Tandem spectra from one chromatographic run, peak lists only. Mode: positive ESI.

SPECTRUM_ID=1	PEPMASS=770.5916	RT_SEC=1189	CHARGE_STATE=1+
Peak m/z   I (%)
---------------------
752.4790   8
414.0970   10
413.7921   9
413.4821   55
413.1630   100
310.2320   15
301.1680   15
292.2491   8
184.0670   74
123.0590   15

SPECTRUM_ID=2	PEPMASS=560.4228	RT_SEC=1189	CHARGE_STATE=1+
Peak m/z   I (%)
---------------------
543.5120   20
505.2701   11
501.3631   11
449.2090   8
363.0661   11
223.1731   9
133.0681   19
123.1250   11
102.1220   100
88.0450    30

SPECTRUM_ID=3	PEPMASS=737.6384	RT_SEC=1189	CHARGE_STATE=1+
Peak m/z   I (%)
---------------------
737.6401   100
726.9930   31
719.7350   25
466.4420   18
413.1931   19
380.2420   91
354.1081   21
184.1220   48
123.0840   35
97.0661    19

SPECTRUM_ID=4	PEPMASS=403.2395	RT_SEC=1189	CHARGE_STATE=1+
Peak m/z   I (%)
---------------------
348.1920   100
347.1400   16
292.1480   91
291.1060   44
241.1041   14
236.0100   25
234.9960   25
227.0100   22
224.9130   15
99.0670    13

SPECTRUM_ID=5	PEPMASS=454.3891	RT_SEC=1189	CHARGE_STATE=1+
Peak m/z   I (%)
---------------------
454.3900   26
436.4420   8
394.3250   100
239.1870   9
188.0910   70
159.9840   8
130.0350   24
123.1350   23
75.9420    6
70.9670    6

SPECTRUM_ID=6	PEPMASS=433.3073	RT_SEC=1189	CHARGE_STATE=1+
Peak m/z   I (%)
---------------------
415.3040   11
377.2300   100
321.1490   63
265.0560   17
148.9890   14
135.9830   12
135.1020   19
120.0400   27
119.0660   52
71.0311    13

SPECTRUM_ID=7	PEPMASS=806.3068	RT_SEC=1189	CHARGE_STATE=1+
Peak m/z   I (%)
---------------------
491.0630   60
489.9760   100
226.1761   49
208.1051   41
184.0300   38
109.1190   79
97.1261    56
95.1271    89
83.0720    50
81.0340    44

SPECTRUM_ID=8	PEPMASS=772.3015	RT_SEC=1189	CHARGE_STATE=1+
Peak m/z   I (%)
---------------------
535.1050   37
534.0100   44
491.0680   70
490.0510   100
295.2570   26
269.2031   28
268.1820   20
97.0861    21
83.0710    24
68.9601    20

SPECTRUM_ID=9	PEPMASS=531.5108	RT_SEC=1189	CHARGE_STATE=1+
Peak m/z   I (%)
---------------------
475.3590   18
441.3490   19
419.2281   12
403.2600   30
347.2000   67
291.0571   12
277.2610   100
184.1100   8
119.1400   8
104.0960   6

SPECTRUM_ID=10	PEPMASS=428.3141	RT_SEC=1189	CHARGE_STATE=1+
Peak m/z   I (%)
---------------------
286.2950   43
229.9731   16
229.0710   21
204.1261   59
203.1480   100
185.1400   24
140.1380   15
139.1360   27
71.0441    17
57.0141    14

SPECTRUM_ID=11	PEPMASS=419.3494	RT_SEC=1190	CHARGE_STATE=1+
Peak m/z   I (%)
---------------------
384.3550   3
363.1711   3
307.1241   3
166.9550   7
164.0011   2
149.0280   100
117.0331   2
85.1131    52
56.9680    45

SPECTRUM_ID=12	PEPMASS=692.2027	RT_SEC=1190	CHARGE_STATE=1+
Peak m/z   I (%)
---------------------
490.1320   4
196.2101   100
195.8840   8
185.0830   3
184.0051   16
179.0680   3
154.1490   3
140.0880   13
125.9990   13
112.0400   6

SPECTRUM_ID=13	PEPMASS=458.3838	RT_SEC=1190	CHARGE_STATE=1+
Peak m/z   I (%)
---------------------
402.3410   12
308.3621   27
203.1580   35
199.0450   36
184.9901   9
181.1440   42
153.0000   14
127.0731   100
87.9370    11
71.0440    13

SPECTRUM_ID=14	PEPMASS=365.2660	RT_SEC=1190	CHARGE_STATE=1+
Peak m/z   I (%)
---------------------
365.2711   100
347.3581   7
309.0870   12
253.2180   8
137.0040   7
123.0650   7
113.0171   8
109.1220   8
83.0670    9
56.9550    8

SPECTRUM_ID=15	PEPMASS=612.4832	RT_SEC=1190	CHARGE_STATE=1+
Peak m/z   I (%)
---------------------
394.4420   4
368.3730   100
357.2210   5
356.8860   5
355.9340   5
355.1030   5
311.2920   9
284.8550   2
145.0721   2
123.0681   17

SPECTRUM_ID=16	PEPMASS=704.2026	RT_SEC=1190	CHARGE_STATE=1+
Peak m/z   I (%)
---------------------
227.1090   87
226.2380   100
209.1850   59
208.1770   43
109.0770   77
96.0781    31
95.0661    90
82.9960    34
81.0871    44
66.9760    26

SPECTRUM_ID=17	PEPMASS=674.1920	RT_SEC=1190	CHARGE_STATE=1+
Peak m/z   I (%)
---------------------
551.0190   38
534.9990   38
508.8820   29
491.0121   100
490.0370   74
466.8890   44
424.6720   29
382.6920   31
97.1011    37
69.0770    23

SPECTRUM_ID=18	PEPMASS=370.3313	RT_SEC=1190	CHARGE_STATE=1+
Peak m/z   I (%)
---------------------
328.1021   34
314.2291   28
300.0190   100
299.1240   26
168.0340   45
166.9940   51
149.9870   33
148.9660   65
74.9801    68
57.0041    28

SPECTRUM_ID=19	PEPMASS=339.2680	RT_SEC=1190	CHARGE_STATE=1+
Peak m/z   I (%)
---------------------
283.1140   100
121.0841   12
111.1031   12
97.0490    19
95.0310    17
85.0561    12
83.0760    17
81.0021    14
69.0780    21
56.9541    29

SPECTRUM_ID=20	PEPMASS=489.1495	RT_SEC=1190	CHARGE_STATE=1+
Peak m/z   I (%)
---------------------
433.2510   37
411.1180   4
377.2300   100
321.1310   20
265.0500   3
123.0920   3
104.9400   4

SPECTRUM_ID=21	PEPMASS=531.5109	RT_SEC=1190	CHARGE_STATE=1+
Peak m/z   I (%)
---------------------
514.3491   12
476.1871   11
442.2940   7
420.2780   7
404.1980   19
348.1390   29
347.2200   27
278.2310   95
277.3030   100
119.0690   17

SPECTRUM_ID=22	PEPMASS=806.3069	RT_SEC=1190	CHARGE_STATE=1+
Peak m/z   I (%)
---------------------
490.9270   13
228.0430   6
227.1180   7
184.0460   100
109.0960   8
98.0090    8
97.0250    7
96.0430    7
95.0501    10
81.0060    7

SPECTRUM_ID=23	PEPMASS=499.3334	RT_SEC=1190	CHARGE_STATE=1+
Peak m/z   I (%)
---------------------
443.2740   100
387.2380   16

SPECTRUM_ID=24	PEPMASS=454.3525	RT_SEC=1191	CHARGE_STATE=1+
Peak m/z   I (%)
---------------------
436.5180   5
394.3760   29
188.0461   100
130.0820   49
123.0940   7
109.0560   4
97.0790    4
95.0990    7
70.9920    5
57.0051    4

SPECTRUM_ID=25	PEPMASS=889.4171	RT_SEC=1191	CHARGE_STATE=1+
Peak m/z   I (%)
---------------------
829.2000   60
584.8820   65
514.9690   65
510.8500   100
468.7570   72
442.1660   61
426.6910   96
385.0011   71
354.9901   64
184.0001   56

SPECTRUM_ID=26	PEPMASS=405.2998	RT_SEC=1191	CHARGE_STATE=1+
Peak m/z   I (%)
---------------------
387.4061   10
363.2461   14
223.0230   8
162.9680   11
149.0101   100
109.1350   10
95.1260    18
80.9980    10
71.0100    55
56.9621    39

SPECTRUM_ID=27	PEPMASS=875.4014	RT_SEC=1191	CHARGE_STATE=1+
Peak m/z   I (%)
---------------------
825.7950   33
651.5320   28
449.4300   33
329.3670   28
254.2740   57
228.1041   31
201.1490   28
184.8730   28
183.9920   100
88.1040    97

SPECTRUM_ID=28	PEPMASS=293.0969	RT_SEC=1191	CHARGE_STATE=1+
Peak m/z   I (%)
---------------------
195.1640   17
148.9780   38
123.0310   100
101.0990   33
97.0971    20
95.0630    21
85.0590    16
81.0490    17
69.0961    23
56.9610    26

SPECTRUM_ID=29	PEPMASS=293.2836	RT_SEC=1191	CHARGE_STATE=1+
Peak m/z   I (%)
---------------------
221.0341   100
203.0480   26
179.2200   11
165.0840   14
161.0160   47
123.9640   21
123.0330   26
101.0050   11
97.1161    11
56.9461    33

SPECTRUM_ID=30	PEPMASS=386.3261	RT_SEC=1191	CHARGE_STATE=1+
Peak m/z   I (%)
---------------------
386.3290   100
300.1250   22
239.9841   26
239.0280   21
225.9820   59
225.0370   49
222.1020   24
221.1470   17
90.9560    20
73.0210    44

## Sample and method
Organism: Homo sapiens
MS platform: Orbitrap Eclipse
Sample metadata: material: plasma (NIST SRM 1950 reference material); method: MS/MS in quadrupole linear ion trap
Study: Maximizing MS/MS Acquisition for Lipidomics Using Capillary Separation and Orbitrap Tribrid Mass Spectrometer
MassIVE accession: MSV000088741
